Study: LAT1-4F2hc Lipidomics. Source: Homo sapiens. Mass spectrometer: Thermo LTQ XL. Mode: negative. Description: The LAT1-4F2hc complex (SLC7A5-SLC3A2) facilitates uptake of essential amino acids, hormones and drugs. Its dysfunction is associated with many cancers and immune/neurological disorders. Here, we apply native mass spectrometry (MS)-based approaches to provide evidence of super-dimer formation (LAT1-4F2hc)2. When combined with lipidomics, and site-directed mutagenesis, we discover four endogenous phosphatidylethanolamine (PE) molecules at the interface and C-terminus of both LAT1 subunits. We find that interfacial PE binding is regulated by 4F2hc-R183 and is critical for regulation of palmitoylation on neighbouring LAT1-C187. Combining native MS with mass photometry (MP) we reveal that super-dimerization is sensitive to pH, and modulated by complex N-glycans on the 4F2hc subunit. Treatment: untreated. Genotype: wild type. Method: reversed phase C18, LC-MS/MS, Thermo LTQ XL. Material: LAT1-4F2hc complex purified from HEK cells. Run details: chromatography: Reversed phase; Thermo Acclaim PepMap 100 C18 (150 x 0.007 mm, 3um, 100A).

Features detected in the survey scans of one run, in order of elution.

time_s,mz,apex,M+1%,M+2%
724,1413.536,4.5e4,-,-
724,1544.675,4.2e4,-,-
724,1111.929,4.0e4,-,-
724,1065.072,3.9e4,-,-
724,851.722,3.8e4,-,-
724,1229.438,3.7e4,-,-
724,874.173,3.4e4,-,-
732,1347.473,5.1e4,73,102
732,1369.537,4.9e4,-,-
732,1258.632,4.9e4,-,-
732,884.180,4.7e4,-,-
732,1211.543,4.5e4,-,-
732,1175.578,4.5e4,-,-
732,1079.795,4.2e4,-,-
732,1297.955,3.7e4,-,-
732,910.996,3.6e4,-,-
732,1426.493,3.6e4,-,-
741,1256.383,4.7e4,-,-
741,900.153,4.6e4,-,-
741,909.639,4.5e4,110,-
741,1616.428,4.4e4,-,-
741,851.752,4.4e4,-,-
741,1717.714,3.6e4,-,-
741,1279.485,3.4e4,-,-
741,1540.088,3.2e4,-,-
741,1415.459,3.0e4,-,-
750,1682.599,5.2e4,-,-
750,1716.000,5.0e4,-,-
750,876.758,4.9e4,-,-
750,1719.423,4.6e4,-,-
750,1658.044,4.5e4,-,-
750,1301.550,4.5e4,-,-
750,874.147,4.3e4,-,-
750,838.858,4.2e4,-,-
750,874.825,4.1e4,-,-
750,876.075,4.0e4,-,-
750,884.214,4.0e4,-,-
750,1183.766,3.8e4,-,-
750,781.394,3.7e4,-,-
750,864.194,3.6e4,-,-
750,840.087,3.5e4,-,-
750,863.873,3.3e4,-,-
750,897.381,3.3e4,-,-
750,947.495,3.3e4,-,-
750,690.047,3.2e4,-,-
750,1311.633,2.8e4,-,-
750,1129.335,2.8e4,-,-
758,696.353,5.1e4,-,-
758,1162.071,5.0e4,83,-
758,688.897,4.7e4,-,-
758,1105.486,4.4e4,-,-
758,909.260,4.4e4,-,-
758,1601.504,4.4e4,-,-
758,1597.463,4.3e4,-,-
758,862.618,4.3e4,86,-
758,1215.656,3.8e4,-,-
758,697.052,3.6e4,-,-
758,1165.093,3.6e4,100,81
758,980.091,3.5e4,-,-
758,680.356,3.3e4,-,-
758,862.011,3.3e4,-,-
758,1129.899,3.1e4,-,-
758,1211.582,3.0e4,-,-
766,1425.490,5.1e4,-,-
766,1149.477,4.7e4,-,-
766,695.890,4.5e4,-,-
766,954.209,4.2e4,-,-
766,1453.044,3.9e4,-,-
766,841.368,3.6e4,-,-
766,696.589,3.4e4,-,-
766,1177.942,3.3e4,-,-
766,1072.439,3.0e4,-,-
766,1101.537,2.8e4,-,-
775,968.528,2.8e4,79,-
775,1161.072,2.2e4,-,-
785,510.876,3.3e4,-,-
785,432.860,3.3e4,-,-
785,1049.322,2.5e4,-,-
793,442.889,4.3e4,-,-
793,568.834,2.9e4,-,-
793,1207.349,2.8e4,-,-
793,452.918,2.3e4,-,-
801,578.863,3.3e4,-,-
801,1215.380,2.6e4,-,-
801,490.818,2.5e4,-,-
801,646.850,2.3e4,-,-
801,636.820,1.8e4,-,-
810,992.367,4.1e4,-,-
810,1205.353,2.7e4,-,-
810,1104.389,1.9e4,-,-
810,520.905,1.9e4,-,-
819,1213.545,4.2e4,-,-
819,1272.610,4.1e4,-,-
819,540.325,3.9e4,-,-
819,1138.370,2.8e4,-,-
819,1237.361,2.7e4,-,-
819,1023.372,2.4e4,-,-
819,1052.321,1.8e4,-,-
828,1147.397,5.0e4,52,-
828,1169.374,4.4e4,58,-
828,1147.017,3.9e4,-,-
828,885.430,3.9e4,-,-
828,876.430,3.9e4,-,-
828,894.654,3.0e4,-,-
828,885.539,2.8e4,-,-
828,1284.330,2.8e4,-,-
828,942.268,2.8e4,-,-
828,1266.852,2.7e4,-,-
828,1259.554,2.3e4,-,-
828,935.369,2.3e4,-,-
828,1303.613,1.7e4,-,-
835,1123.739,5.3e4,68,-
835,1805.895,4.6e4,121,74
835,910.186,4.1e4,85,-
835,874.473,3.8e4,-,-
835,884.479,3.7e4,-,-
835,1059.351,3.7e4,-,-
835,954.588,3.6e4,-,-
835,952.351,3.3e4,-,-
835,824.512,3.3e4,-,-
835,895.681,3.3e4,-,-
835,898.195,3.2e4,-,-
835,908.784,2.9e4,-,-
835,744.236,2.8e4,-,-
835,1159.348,2.7e4,-,-
835,966.006,2.5e4,-,-
835,695.657,2.5e4,-,-
844,880.453,4.1e4,-,-
844,941.169,3.9e4,-,-
844,896.699,3.4e4,-,-
844,897.719,3.3e4,-,-
844,1139.365,3.2e4,-,-
844,883.473,3.0e4,-,-
844,897.525,3.0e4,-,-
844,1177.424,2.5e4,-,-
844,1091.360,2.2e4,-,-
853,597.298,5.1e4,-,-
853,907.431,4.1e4,-,-
853,1318.766,4.1e4,-,-
853,863.060,3.2e4,-,-
853,1067.676,3.2e4,-,-
853,1149.396,2.6e4,-,-
853,997.486,2.4e4,-,-
860,701.051,5.2e4,-,-
860,1881.016,3.4e4,-,-
868,546.275,3.4e4,-,-
877,901.372,4.4e4,-,-
877,1063.536,4.4e4,-,-
877,1275.504,4.4e4,-,-
877,409.291,3.4e4,-,-
877,462.294,3.2e4,-,-
877,1325.496,2.8e4,-,-
877,1163.505,2.4e4,-,-
877,1291.513,1.8e4,-,-
886,1157.449,5.2e4,53,-
886,449.307,3.2e4,-,-
886,594.371,2.3e4,-,-
886,548.291,2.1e4,-,-
895,1013.457,4.8e4,-,-
895,937.439,3.9e4,-,-
895,524.294,2.1e4,-,-
902,506.320,3.3e4,-,-
902,471.307,2.5e4,-,-
902,427.281,1.7e4,-,-
902,452.918,1.7e4,-,-
902,472.759,1.6e4,-,-
910,583.488,3.5e4,-,-
910,442.889,3.1e4,-,-
910,432.861,3.1e4,-,-
910,500.848,2.6e4,-,-
910,490.818,2.4e4,-,-
910,492.815,2.3e4,-,-
910,560.802,2.3e4,-,-
910,558.806,2.2e4,-,-
910,422.832,2.1e4,-,-
910,424.829,2.1e4,-,-
910,1164.527,1.9e4,-,-
910,502.845,1.9e4,-,-
910,550.775,1.7e4,-,-
910,1315.466,1.7e4,-,-
910,414.800,1.5e4,-,-
910,540.746,1.4e4,-,-
918,464.304,5.1e4,-,-
918,437.323,4.0e4,-,-
918,487.301,3.0e4,-,-
918,510.876,2.3e4,-,-
918,499.302,1.9e4,-,-
925,439.134,5.2e4,-,-
925,585.136,4.1e4,-,-
925,509.117,3.5e4,-,-
925,497.092,3.3e4,-,-
925,575.108,2.9e4,-,-
925,441.131,2.6e4,-,-
925,431.102,2.5e4,-,-
925,653.122,2.3e4,-,-
925,565.079,2.1e4,-,-
925,1441.795,1.9e4,-,-
925,633.066,1.7e4,-,-
925,703.050,1.5e4,-,-
925,587.132,1.4e4,-,-
925,547.018,1.4e4,-,-
925,693.020,1.3e4,-,-
925,713.078,1.0e4,-,-
933,527.178,4.9e4,28,-
933,611.521,3.2e4,-,-
933,429.105,2.3e4,-,-
933,591.408,2.3e4,-,-
933,595.165,2.0e4,-,-
933,577.105,1.9e4,-,-
933,669.424,1.8e4,-,-
933,557.047,1.6e4,-,-
942,601.437,3.0e4,-,-
942,1477.774,2.3e4,103,81
942,1487.801,2.0e4,84,-
942,461.359,1.9e4,-,-
942,1095.707,1.5e4,-,-
951,417.220,2.6e4,-,-
951,599.520,2.4e4,-,-
951,1198.785,1.1e4,-,-
959,559.466,3.5e4,-,-
959,711.082,1.4e4,-,-
968,499.089,2.7e4,-,-
968,489.060,2.2e4,-,-
968,407.191,1.7e4,-,-
968,433.328,1.6e4,-,-
968,437.194,1.5e4,-,-
977,475.178,1.4e4,-,-
977,462.730,1.2e4,-,-
977,434.859,1.2e4,-,-
977,414.801,1.2e4,-,-
977,442.673,9.1e3,-,-
985,1262.510,8.9e3,-,-
995,1162.584,4.2e4,-,-
995,1198.509,3.0e4,-,-
995,1325.499,2.4e4,64,-
995,1200.607,2.2e4,-,-
995,1130.162,1.9e4,-,-
1004,409.105,1.7e4,-,-
1004,459.323,1.4e4,-,-
1004,1338.530,9.7e3,-,-
1013,487.223,5.2e4,-,-
1013,1425.803,2.7e4,-,-
1013,1515.834,2.4e4,-,-
1013,527.121,2.0e4,-,-
1013,1447.848,1.9e4,103,-
1013,525.124,1.9e4,-,-
1013,623.197,1.7e4,-,-
1013,501.354,1.7e4,-,-
1022,715.474,4.3e4,-,-
1022,469.162,2.2e4,-,-
1022,411.204,2.0e4,-,-
1022,588.357,1.7e4,-,-
1022,1123.746,1.4e4,-,-
1022,716.518,8.4e3,-,-
1041,1541.811,4.7e4,-,-
1041,1543.823,2.6e4,-,-
1041,1609.800,2.6e4,-,-
1049,1453.830,1.9e4,-,-
1057,1478.033,3.8e4,-,-
1057,854.395,3.5e4,-,-
1057,890.438,3.5e4,-,-
1057,1516.830,2.9e4,55,-
1066,736.509,4.7e4,42,-
1066,968.454,4.3e4,-,-
1066,880.409,3.3e4,-,-
1066,899.497,3.0e4,-,-
1066,958.427,2.6e4,-,-
1075,776.489,2.8e4,-,-
1083,831.495,3.6e4,-,-
1083,691.450,3.5e4,-,-
1083,411.344,3.3e4,-,-
1083,1468.814,3.3e4,-,-
1083,1498.824,1.9e4,-,-
1092,826.552,4.7e4,-,-
1092,425.360,3.0e4,-,-
1099,893.456,4.0e4,-,-
1099,883.528,3.4e4,-,-
1099,895.452,3.3e4,-,-
1099,1048.483,2.7e4,-,-
1107,820.561,2.2e4,-,-
1115,778.508,4.9e4,-,-
1115,764.539,4.5e4,-,-
1115,1609.034,3.7e4,-,-
1115,836.511,3.0e4,-,-
1123,803.452,3.2e4,-,-
1123,670.475,2.6e4,-,-
1131,1618.970,1.8e4,-,-
1138,1570.043,1.9e4,80,-
1154,696.491,3.8e4,-,-
1162,1270.940,2.9e4,-,-
1162,1726.127,2.7e4,-,-
1168,770.564,4.8e4,-,-
1168,1664.089,3.2e4,-,-
1168,1617.064,2.0e4,-,-
1175,1638.075,4.5e4,97,82
1175,1516.034,4.5e4,-,-
1175,1716.101,3.4e4,-,-
1175,880.506,3.4e4,-,-
1175,890.534,3.3e4,-,-
1182,805.468,5.2e4,-,-
1182,831.482,4.1e4,-,-
1189,1466.038,5.1e4,-,-
1189,1464.028,3.7e4,-,-
1195,1442.045,4.4e4,-,-
1195,1544.062,4.3e4,-,-
1195,946.491,3.8e4,-,-
1195,1570.084,3.1e4,79,-
1202,860.442,4.2e4,-,-
1202,1654.080,3.1e4,-,-
1219,772.550,3.3e4,-,-
1219,487.300,1.9e4,-,-
1226,1540.151,5.1e4,-,-
1226,847.562,5.1e4,-,-
1226,1583.125,4.9e4,-,-
1226,1572.093,4.3e4,127,-
1226,1645.022,4.1e4,102,-
1226,1444.060,3.8e4,91,-
1226,1604.041,2.5e4,-,-
1232,842.451,4.1e4,-,-
1232,1503.084,2.5e4,-,-
1239,1632.094,4.8e4,-,-
1239,1639.098,4.0e4,-,-
1246,1684.123,2.4e4,-,-
1246,1701.096,1.8e4,-,-
1253,884.590,4.7e4,-,-
1253,938.479,4.5e4,-,-
1253,896.506,3.4e4,-,-
1253,918.419,3.3e4,-,-
1253,920.416,2.8e4,-,-
1253,928.443,2.7e4,-,-
1253,1584.129,2.6e4,-,-
1253,1025.543,2.4e4,-,-
1253,1015.515,2.3e4,-,-
1261,886.478,5.0e4,45,-
1261,802.550,4.7e4,-,-
1261,872.508,3.9e4,-,-
1261,924.502,3.1e4,-,-
1261,934.532,2.9e4,-,-
1269,894.490,4.2e4,-,-
1269,907.535,2.0e4,-,-
1277,990.470,4.2e4,-,-
1277,1570.195,4.0e4,-,-
1277,1602.140,2.5e4,-,-
1277,1020.340,1.9e4,-,-
1285,914.451,3.8e4,-,-
1285,960.384,3.3e4,-,-
1285,980.440,3.2e4,-,-
1285,821.624,2.9e4,-,-
1285,1000.499,2.8e4,-,-
1285,970.412,2.2e4,-,-
1293,890.541,3.8e4,59,-
1293,872.483,3.8e4,-,-
1293,880.512,3.8e4,-,-
1293,959.573,3.5e4,-,-
1293,1524.118,2.4e4,-,-
1293,1895.139,1.6e4,-,-
1293,473.278,1.5e4,-,-
1301,810.521,1.9e4,-,-
1301,705.538,1.9e4,-,-
1310,716.592,4.9e4,-,-
1310,912.623,1.6e4,-,-
1310,820.556,1.5e4,-,-
1310,848.572,1.4e4,-,-
1319,922.524,4.9e4,-,-
1319,900.543,4.5e4,-,-
1328,877.610,5.0e4,-,-
1328,1410.801,3.5e4,-,-
1328,794.540,2.4e4,-,-
1328,682.522,2.3e4,-,-
1328,835.529,9.3e3,-,-
1328,858.615,8.0e3,-,-
1337,878.629,4.9e4,-,-
1337,638.560,3.0e4,-,-
1337,681.518,2.8e4,-,-
1337,936.588,1.4e4,-,-
1337,1346.560,8.3e3,-,-
1345,898.518,4.5e4,49,-
1345,990.414,3.6e4,-,-
1345,958.472,2.6e4,-,-
1345,956.477,2.2e4,-,-
1345,1016.431,1.3e4,-,-
1345,677.545,1.0e4,-,-
1354,826.589,4.9e4,-,-
1354,919.620,3.8e4,-,-
1354,731.611,2.4e4,-,-
1354,895.583,9.5e3,-,-
1363,808.617,4.4e4,-,-
1363,698.507,9.2e3,-,-
1372,868.599,5.2e4,-,-
1372,830.585,5.2e4,59,-
1372,776.538,3.1e4,-,-
1372,1269.540,1.2e4,-,-
1372,672.493,1.0e4,-,-
1372,768.510,9.0e3,-,-
1381,898.572,9.7e3,-,-
1390,639.508,5.0e4,39,-
1390,714.502,1.3e4,-,-
1398,902.559,4.1e4,-,-
1398,924.540,4.0e4,64,-
1398,649.537,3.7e4,-,-
